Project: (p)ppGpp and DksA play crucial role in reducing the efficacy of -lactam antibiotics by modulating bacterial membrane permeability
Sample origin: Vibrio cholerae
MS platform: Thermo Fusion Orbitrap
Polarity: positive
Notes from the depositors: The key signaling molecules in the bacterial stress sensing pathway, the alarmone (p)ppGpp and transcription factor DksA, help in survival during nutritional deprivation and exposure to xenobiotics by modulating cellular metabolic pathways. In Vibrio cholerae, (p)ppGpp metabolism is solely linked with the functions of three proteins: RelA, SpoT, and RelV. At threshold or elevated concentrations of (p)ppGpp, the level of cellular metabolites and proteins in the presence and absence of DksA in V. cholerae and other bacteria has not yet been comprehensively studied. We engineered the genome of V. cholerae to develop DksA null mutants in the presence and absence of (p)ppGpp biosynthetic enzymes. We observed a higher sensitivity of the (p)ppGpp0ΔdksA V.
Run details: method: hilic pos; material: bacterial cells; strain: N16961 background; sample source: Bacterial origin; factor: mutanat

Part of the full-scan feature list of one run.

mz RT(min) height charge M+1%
493.0565 0.87 5.1e4 - -
475.0850 0.87 3.8e4 - -
477.0434 0.87 2.4e4 - -
419.1243 0.90 7.6e4 - -
663.4538 0.90 4.3e4 1 53
387.1367 0.90 3.6e4 - -
491.2923 0.90 1.9e4 - -
508.3188 0.90 1.4e4 - -
437.2235 0.90 1.0e4 - -
725.4519 0.93 7.6e4 1 44
488.3253 0.93 7.0e4 - -
481.2233 0.93 6.6e4 - -
444.2991 0.93 6.2e4 - -
389.0949 0.93 3.9e4 - -
706.5387 0.93 3.2e4 - -
443.3051 0.93 3.2e4 - -
732.5537 0.93 3.1e4 - -
357.2402 0.93 2.3e4 - -
509.2547 0.93 2.2e4 - -
687.4436 0.93 1.9e4 - -
475.1530 0.93 1.9e4 - -
648.4609 0.93 1.5e4 - -
548.3464 0.96 4.4e4 - -
592.3726 0.96 3.0e4 - -
779.5569 0.96 2.7e4 - -
777.5385 0.96 1.9e4 - -
519.1791 0.96 1.5e4 - -
731.4262 0.99 7.4e4 - -
743.4837 0.99 6.7e4 1 40
523.4724 0.99 5.2e4 - -
733.4427 0.99 3.0e4 - -
311.2581 0.99 1.5e4 - -
823.4288 1.02 3.4e4 - -
683.4629 1.02 3.0e4 - -
690.5067 1.02 2.8e4 - -
656.4013 1.02 1.2e4 - -
430.2098 1.05 7.3e4 - -
483.9812 1.05 6.5e4 - -
390.2394 1.05 2.6e4 - -
484.4728 1.08 7.4e4 - -
392.8333 1.08 6.8e4 - -
364.3419 1.08 6.6e4 - -
429.2439 1.08 4.9e4 - -
350.3261 1.08 4.4e4 - -
308.2948 1.08 2.8e4 - -
489.3184 1.11 7.2e4 - -
127.0390 1.11 7.2e4 - -
291.1938 1.11 7.1e4 - -
547.3608 1.11 7.0e4 - -
103.0186 1.11 6.6e4 - -
667.9500 1.11 6.5e4 2 40
499.2686 1.11 6.3e4 - -
796.5691 1.11 6.0e4 - -
501.2849 1.11 5.4e4 - -
101.0058 1.11 5.4e4 - -
445.6364 1.11 5.2e4 - -
540.0284 1.11 5.2e4 - -
353.1961 1.11 4.2e4 - -
263.1277 1.11 2.9e4 - -
688.5201 1.14 7.4e4 - -
105.8984 1.14 7.0e4 - -
517.2792 1.14 7.0e4 - -
432.7654 1.14 5.8e4 - -
527.1003 1.14 5.4e4 3 102
133.0648 1.14 5.1e4 - -
730.2301 1.14 3.9e4 - -
299.1490 1.14 3.2e4 - -
118.0652 1.14 3.1e4 - -
502.2801 1.14 2.9e4 - -
110.6286 1.14 1.7e4 - -
526.4101 1.17 6.8e4 - -
686.4633 1.17 6.3e4 - -
279.0934 1.17 5.9e4 - -
431.2072 1.17 5.2e4 - -
551.1445 1.17 5.1e4 - -
297.1334 1.17 4.1e4 - -
443.2775 1.17 3.7e4 - -
351.2433 1.17 3.7e4 - -
534.3069 1.17 3.2e4 - -
533.2759 1.17 2.7e4 - -
637.4675 1.17 2.6e4 - -
339.2894 1.20 6.1e4 - -
711.5053 1.20 2.0e4 - -
447.2528 1.22 7.5e4 1 27
527.2041 1.22 7.5e4 - -
483.3063 1.22 4.8e4 - -
469.1625 1.22 4.7e4 - -
429.1911 1.22 4.7e4 - -
500.2983 1.22 3.5e4 - -
459.2493 1.22 3.5e4 - -
528.3295 1.22 3.2e4 - -
434.7804 1.22 2.6e4 - -
456.7932 1.22 2.6e4 - -
309.2272 1.22 2.3e4 - -
733.5193 1.22 1.8e4 - -
406.7854 1.25 6.6e4 2 49
464.2281 1.25 3.6e4 - -
505.3119 1.25 3.3e4 - -
139.9147 1.25 3.2e4 - -
730.3794 1.25 2.3e4 - -
289.1413 1.25 1.7e4 - -
88.0758 1.25 1.7e4 - -
353.2225 1.25 1.7e4 - -
123.0805 1.25 1.5e4 - -
629.4007 1.25 1.3e4 - -
279.2723 1.25 1.1e4 - -
235.1540 1.28 1.2e4 - -
305.2687 1.28 1.2e4 - -
169.0972 1.31 5.0e4 - -
664.4927 1.31 3.6e4 - -
300.2897 1.34 4.8e4 - -
700.4313 1.34 3.8e4 - -
525.6879 1.34 3.8e4 - -
430.9609 1.34 2.4e4 - -
873.4893 1.34 2.0e4 - -
446.2386 1.34 1.3e4 - -
354.3367 1.37 7.6e4 - -
504.3478 1.37 7.5e4 - -
390.3578 1.37 6.8e4 - -
300.2019 1.37 6.1e4 - -
672.4091 1.37 5.9e4 - -
344.2278 1.37 5.8e4 - -
260.2585 1.37 5.8e4 - -
388.2540 1.37 5.3e4 - -
474.2592 1.37 5.2e4 - -
562.3430 1.37 4.8e4 - -
135.0805 1.37 4.7e4 - -
242.2842 1.37 4.6e4 - -
432.2802 1.37 4.5e4 - -
645.9374 1.37 4.5e4 2 60
650.8971 1.37 4.4e4 - -
363.2608 1.37 4.1e4 - -
277.2640 1.37 4.1e4 - -
358.2279 1.37 4.0e4 - -
376.3425 1.37 4.0e4 - -
606.8712 1.37 3.4e4 - -
584.8584 1.37 3.0e4 - -
638.8480 1.37 3.0e4 - -
497.2361 1.37 3.0e4 - -
348.3109 1.37 2.6e4 - -
682.8735 1.37 2.6e4 - -
595.3190 1.37 2.4e4 - -
453.2095 1.37 2.4e4 - -
660.8606 1.37 2.3e4 - -
285.2424 1.37 2.1e4 - -
340.2828 1.37 2.0e4 - -
393.2401 1.37 1.6e4 - -
136.0216 1.37 1.3e4 - -
528.1889 1.40 7.6e4 - -
321.1310 1.40 5.1e4 - -
514.2307 1.40 4.6e4 - -
365.1573 1.40 3.8e4 - -
409.1831 1.40 3.1e4 - -
496.3040 1.40 2.8e4 - -
512.2151 1.40 2.5e4 - -
186.2217 1.40 2.2e4 - -
140.0020 1.43 6.4e4 - -
511.3967 1.43 6.4e4 - -
181.0285 1.43 5.4e4 - -
470.3702 1.43 4.2e4 - -
604.3834 1.43 3.7e4 - -
234.9172 1.43 3.5e4 - -
362.2414 1.43 3.0e4 1 28
277.1048 1.43 2.8e4 - -
344.2656 1.43 2.4e4 - -
624.4806 1.43 2.1e4 - -
174.1601 1.46 5.7e4 - -
475.3256 1.46 2.9e4 - -
165.0509 1.46 2.8e4 - -
146.0812 1.46 2.6e4 - -
385.3173 1.46 2.4e4 1 22
249.1573 1.46 2.4e4 - -
218.9432 1.46 1.9e4 - -
316.2231 1.46 1.8e4 - -
330.2388 1.46 1.5e4 - -
256.1755 1.46 1.1e4 - -
156.8452 1.46 1.1e4 - -
316.9203 1.46 5.1e3 - -
164.0931 1.49 4.8e4 - -
173.1285 1.49 3.0e4 - -
233.0786 1.49 2.6e4 - -
394.6494 1.49 2.1e4 - -
470.5792 1.49 1.9e4 - -
158.0125 1.49 1.7e4 - -
272.2333 1.49 1.1e4 - -
194.1175 1.49 1.0e4 - -
211.0844 1.49 9.8e3 - -
188.8252 1.49 9.6e3 - -
231.1816 1.49 8.9e3 - -
441.3073 1.49 8.3e3 - -
186.1601 1.49 7.3e3 - -
482.5586 1.49 7.2e3 - -
466.5847 1.49 7.0e3 - -
276.2535 1.49 6.9e3 - -
236.9153 1.49 6.9e3 - -
158.8432 1.49 6.4e3 - -
310.2598 1.49 5.9e3 - -
906.3872 1.49 5.7e3 - -
225.1962 1.49 5.6e3 - -
100.0758 1.49 5.5e3 - -
